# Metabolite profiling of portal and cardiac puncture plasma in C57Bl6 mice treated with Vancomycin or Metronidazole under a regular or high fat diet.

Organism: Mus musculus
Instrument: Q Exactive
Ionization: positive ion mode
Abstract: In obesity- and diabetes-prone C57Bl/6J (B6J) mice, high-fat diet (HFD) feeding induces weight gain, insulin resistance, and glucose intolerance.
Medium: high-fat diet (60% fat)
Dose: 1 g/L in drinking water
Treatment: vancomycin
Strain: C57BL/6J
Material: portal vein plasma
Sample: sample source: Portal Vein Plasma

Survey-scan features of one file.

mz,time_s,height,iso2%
160.107,422,3.2e5,-
240.179,422,1.9e5,-
115.122,422,1.6e5,-
102.127,422,1.7e6,-
101.070,422,8.4e5,-
90.091,423,2.5e6,-
116.081,423,4.6e5,-
160.107,423,5.8e5,-
130.086,424,7.4e5,-
192.158,424,6.7e5,-
780.544,424,2.1e5,-
87.099,425,8.8e5,-
329.140,425,5.7e5,-
173.127,425,3.0e5,-
482.216,425,2.5e5,-
397.127,425,2.5e5,-
244.051,425,2.3e5,-
237.085,425,2.3e5,-
87.099,425,1.0e6,-
140.999,426,2.9e5,-
312.038,426,3.6e5,-
118.097,426,2.5e5,-
116.143,427,2.4e5,-
797.646,427,1.9e5,-
214.084,427,1.5e5,-
166.052,428,5.8e5,-
75.099,428,1.0e6,-
799.661,429,1.1e6,-
783.630,429,1.0e6,-
189.086,429,4.6e5,-
170.024,429,2.3e5,-
87.293,429,2.4e5,-
87.291,429,1.7e5,-
329.995,429,1.5e5,-
771.630,430,3.4e5,-
652.406,430,2.7e5,-
148.042,430,1.8e6,-
104.052,430,1.4e6,6
130.086,430,9.5e5,-
166.052,430,7.6e5,-
377.230,430,7.3e5,-
736.426,430,5.1e5,9
368.717,430,2.2e5,-
151.057,430,1.8e5,-
104.052,430,1.3e6,-
102.054,430,2.1e5,-
772.634,430,2.0e5,-
194.021,431,1.3e6,5
302.194,431,2.6e5,-
344.226,431,1.8e5,-
779.597,431,2.5e5,-
87.516,431,1.7e5,-
126.054,431,1.5e5,-
757.614,432,1.7e6,-
782.615,432,1.5e5,-
773.646,432,1.1e6,-
273.088,432,3.8e5,-
188.034,432,1.8e5,-
347.096,432,1.7e5,-
87.516,432,2.1e5,-
134.108,432,1.5e5,-
173.127,433,1.8e5,-
775.653,433,1.6e5,-
104.106,433,5.9e5,-
745.615,433,4.2e5,-
781.612,433,3.6e5,-
133.098,433,2.6e5,-
192.158,433,2.1e5,-
244.051,433,2.5e5,-
727.564,433,5.3e5,-
329.140,433,4.7e5,-
312.038,433,2.9e5,-
259.091,433,2.2e5,-
482.216,433,2.1e5,-
397.127,434,2.2e5,-
746.620,434,2.1e5,-
729.584,434,1.9e6,-
87.099,434,7.2e5,-
104.106,434,8.8e5,-
751.565,434,2.7e5,-
753.581,435,4.9e5,-
123.091,435,6.6e5,-
102.127,435,1.5e6,-
78.171,436,3.5e5,-
203.222,436,1.7e5,-
78.283,436,1.5e5,-
114.091,436,6.3e5,-
717.584,436,4.1e5,15
123.091,436,8.1e5,-
78.172,436,5.3e5,-
78.172,437,7.8e5,-
116.106,437,4.9e5,-
343.283,437,2.0e5,-
102.127,437,1.5e6,-
78.283,437,2.9e5,-
114.091,437,1.0e6,-
184.072,437,7.3e5,-
236.163,437,1.9e5,-
123.091,438,6.4e5,-
78.173,438,1.0e6,-
78.171,438,7.0e5,-
78.283,438,3.0e5,-
443.295,438,2.7e5,-
726.052,438,2.7e5,-
741.523,438,1.8e5,-
78.284,438,4.1e5,-
116.106,438,2.3e6,-
719.564,439,2.5e5,-
357.233,439,1.9e5,-
165.113,439,1.8e5,-
77.949,439,1.7e5,-
689.553,439,2.1e6,10
78.173,439,9.0e5,-
81.017,439,2.8e5,-
780.452,439,2.0e5,12
399.243,440,8.7e5,-
793.537,440,6.4e5,-
158.963,440,5.8e5,-
90.976,440,2.3e6,-
675.537,441,4.8e5,13
723.535,441,1.1e6,-
794.540,441,3.1e5,-
401.721,441,1.8e5,-
711.535,441,1.1e6,10
779.521,441,2.5e5,-
242.924,441,1.5e5,-
791.521,442,2.4e5,-
697.519,442,8.2e5,-
261.129,442,2.7e5,-
743.561,442,1.6e5,-
217.103,443,5.7e5,-
232.114,443,2.7e5,-
765.506,443,2.5e5,-
669.366,443,3.9e5,-
403.051,443,3.3e5,-
237.073,443,2.2e5,-
90.973,443,8.4e5,-
736.850,444,2.1e6,-
771.345,444,6.6e5,-
567.888,444,1.4e6,-
202.179,444,5.4e5,-
70.540,444,3.7e5,-
78.094,444,3.4e5,-
78.092,444,2.0e5,-
668.864,444,1.5e6,-
771.846,444,1.1e6,-
304.057,444,2.0e5,-
185.114,444,4.0e5,-
132.002,445,1.8e6,-
85.648,445,2.4e5,-
703.860,445,1.2e6,-
105.042,445,7.0e5,-
135.002,445,6.2e5,-
199.989,445,4.6e5,-
101.003,445,2.8e5,-
70.539,445,2.2e5,-
277.096,445,2.1e5,-
669.866,445,1.8e5,-
85.646,445,1.6e5,-
236.070,445,1.2e6,-
737.352,445,6.5e5,-
159.948,445,1.7e5,-
203.222,445,2.5e5,-
635.372,445,2.3e5,-
698.426,445,1.7e5,-
499.901,446,1.9e6,-
631.444,446,1.6e5,-
295.940,446,1.0e6,-
703.358,446,5.1e5,-
600.878,446,3.1e5,-
270.976,446,2.0e5,-
146.092,446,1.9e5,-
296.941,447,4.6e5,-
90.981,447,2.2e5,-
90.978,447,1.6e6,-
90.980,447,5.9e5,-
630.442,447,3.9e5,-
157.083,447,2.0e5,-
608.461,447,2.0e5,-
321.085,448,3.4e5,-
299.104,448,9.0e5,-
118.122,448,2.8e5,-
164.067,448,2.8e5,-
343.067,448,2.4e5,-
226.969,448,2.3e5,-
216.921,448,1.7e5,-
173.077,448,7.5e5,-
616.426,448,1.6e5,-
145.108,449,1.2e6,-
628.426,449,2.2e5,-
780.544,449,1.8e5,-
242.924,450,2.2e5,-
126.136,450,7.5e5,-
104.106,450,2.2e6,-
102.127,450,2.1e6,-
423.734,450,1.6e5,-
637.957,450,1.5e5,-
366.010,451,9.0e5,-
433.997,451,8.4e5,-
501.984,451,6.0e5,-
142.085,451,4.5e5,-
569.971,451,3.1e5,-
230.036,451,2.3e6,-
80.130,451,9.7e5,-
421.256,451,7.4e5,-
261.143,451,5.3e5,-
437.083,451,4.6e5,-
379.246,451,2.4e5,-
178.992,451,2.3e5,-
369.096,451,2.0e6,1
141.065,451,1.5e6,-
222.147,451,3.1e5,-
505.070,451,3.0e5,-
573.057,451,2.7e5,-
508.156,451,2.5e5,-
283.124,451,2.5e5,-
576.143,451,2.2e5,-
602.412,451,4.9e5,-
203.076,451,2.5e5,-
580.430,452,8.9e5,8
440.169,452,5.7e5,-
644.129,452,1.8e5,-
301.109,452,1.7e6,-
421.758,452,2.7e5,-
782.562,452,1.7e5,-
123.055,452,3.1e5,-
100.075,452,1.7e5,-
445.133,452,1.6e5,-
163.046,452,1.5e5,-
169.093,452,1.5e5,-
306.073,452,7.1e5,-
309.159,452,5.6e5,-
125.129,452,4.5e5,-
238.086,452,3.9e5,-
448.219,452,2.9e5,-
159.112,452,1.6e5,-
572.367,453,6.3e5,-
550.384,453,4.9e5,-
151.096,453,2.8e5,-
86.096,453,2.2e5,-
594.350,453,2.1e5,-
130.086,453,6.1e5,-
377.146,453,5.6e5,-
758.562,453,3.3e5,-
786.593,453,3.1e5,-
178.023,453,2.5e5,-
592.331,453,4.6e5,-
115.122,453,1.8e5,-
148.096,454,4.9e5,-
578.414,454,3.1e5,-
729.376,454,2.0e5,-
164.929,454,1.9e6,-
658.304,454,6.5e5,-
142.086,454,2.8e5,-
239.147,454,2.0e5,-
600.397,454,1.6e5,-
132.101,455,1.2e6,-
570.350,455,9.4e5,-
118.122,455,1.5e6,-
402.169,455,7.3e5,-
195.122,455,4.3e5,-
195.002,455,3.3e5,-
606.291,455,3.0e5,-
470.157,455,2.1e5,-
300.903,455,2.1e5,-
102.127,455,2.3e6,-
232.916,455,6.0e5,-
614.335,455,3.1e5,-
216.983,455,2.4e5,-
100.111,455,2.2e5,-
132.101,456,1.4e6,-
260.184,456,6.5e5,-
173.020,456,6.4e5,-
145.169,456,2.4e5,-
183.974,456,1.9e5,-
548.369,456,7.8e5,-
124.937,456,3.1e5,-
284.887,456,2.3e5,-
144.981,456,2.0e5,-
574.380,457,6.5e5,-
262.905,457,5.8e5,-
132.101,457,1.7e6,-
206.044,457,2.6e5,-
240.179,457,2.0e5,-
130.122,457,1.9e5,-
88.112,457,2.3e5,-
206.039,458,1.5e5,-
162.075,459,2.3e6,-
396.161,459,1.9e5,-
128.106,459,1.7e5,-
245.074,459,4.4e5,-
634.304,459,3.7e5,-
144.065,459,2.6e5,-
612.320,459,2.4e5,-
538.384,459,1.9e6,5
572.366,459,4.3e5,-
590.355,459,1.6e5,-
550.384,459,1.6e6,-
180.903,459,1.1e6,-
628.294,459,2.7e5,-
248.890,459,2.7e5,-
650.278,459,2.2e5,-
103.130,459,1.8e5,-
158.921,460,1.1e6,-
242.924,460,7.1e5,-
443.270,460,3.9e5,-
510.353,460,2.9e5,-
401.259,460,1.6e5,-
576.339,460,5.2e5,-
264.863,460,2.6e5,-
174.937,460,2.6e5,-
196.877,460,1.3e6,-
106.950,460,6.1e5,-
588.339,460,4.5e5,-
644.269,460,3.3e5,-
453.734,460,2.8e5,-
189.051,460,2.5e5,-
258.898,460,1.5e6,12
280.837,460,4.2e5,-
86.096,460,3.8e5,-
233.077,460,3.1e5,-
176.893,460,3.0e5,-
480.342,460,2.4e5,-
198.875,460,2.0e5,-
342.858,461,3.7e5,-
426.819,461,3.6e5,-
364.798,461,2.3e5,-
212.851,461,2.3e6,-
174.895,461,1.9e6,-
214.849,461,5.1e5,-
510.781,461,2.5e5,-
464.199,461,1.7e5,-
358.832,462,1.1e6,-
526.755,462,7.3e5,-
252.044,462,6.5e5,-
586.324,462,3.1e5,-
190.911,462,2.5e6,-
458.767,462,1.4e6,48
120.065,462,1.4e6,-
542.729,462,1.0e6,57
374.806,462,9.7e5,43
442.793,462,9.3e5,40
690.250,462,4.5e5,30
296.811,462,4.2e5,-
294.841,462,4.0e5,-
360.830,462,3.4e5,-
126.920,462,2.8e5,-
382.770,462,1.6e5,-
610.713,462,3.0e5,-
380.771,462,2.8e5,-
528.753,462,2.7e5,-
626.688,462,2.6e5,-
649.284,462,2.5e5,-
710.238,462,1.9e5,-
210.881,462,1.9e5,-
192.909,463,4.2e5,-
79.989,463,2.9e5,-
694.672,463,2.2e5,-
612.711,463,1.9e5,-
628.686,463,1.7e5,-
124.999,463,1.5e5,-
86.096,463,1.5e6,-
714.269,463,6.7e5,-
548.370,463,5.9e5,-
730.243,463,1.7e6,27
630.309,463,1.6e6,10
642.252,463,1.5e6,13
184.072,463,5.1e5,-
726.212,463,4.6e5,25
626.278,463,3.9e5,-
506.355,463,3.4e5,-
798.229,463,3.1e5,-
254.159,463,2.8e5,-
520.296,463,2.1e5,-
277.103,463,1.8e5,-
71.808,463,1.7e5,-
702.212,463,1.5e5,-
750.210,463,2.1e5,-
525.413,463,2.1e5,-
130.122,463,2.0e5,-
447.858,463,1.5e5,-
618.252,464,5.8e5,11
279.937,464,5.6e5,-
131.090,464,3.8e5,-
365.895,464,1.7e5,-
666.252,464,8.9e5,-
527.377,464,7.8e5,-
363.897,464,4.4e5,-
715.273,464,2.2e5,-
102.054,464,1.7e6,-
584.306,464,1.5e6,-
261.926,464,4.2e5,-
347.923,464,3.8e5,-
263.963,464,3.5e5,-
207.206,464,2.4e5,-
614.335,464,1.9e5,-
180.002,465,2.5e6,7
74.060,465,1.3e6,-
223.971,465,1.1e6,-
197.974,465,8.0e5,-
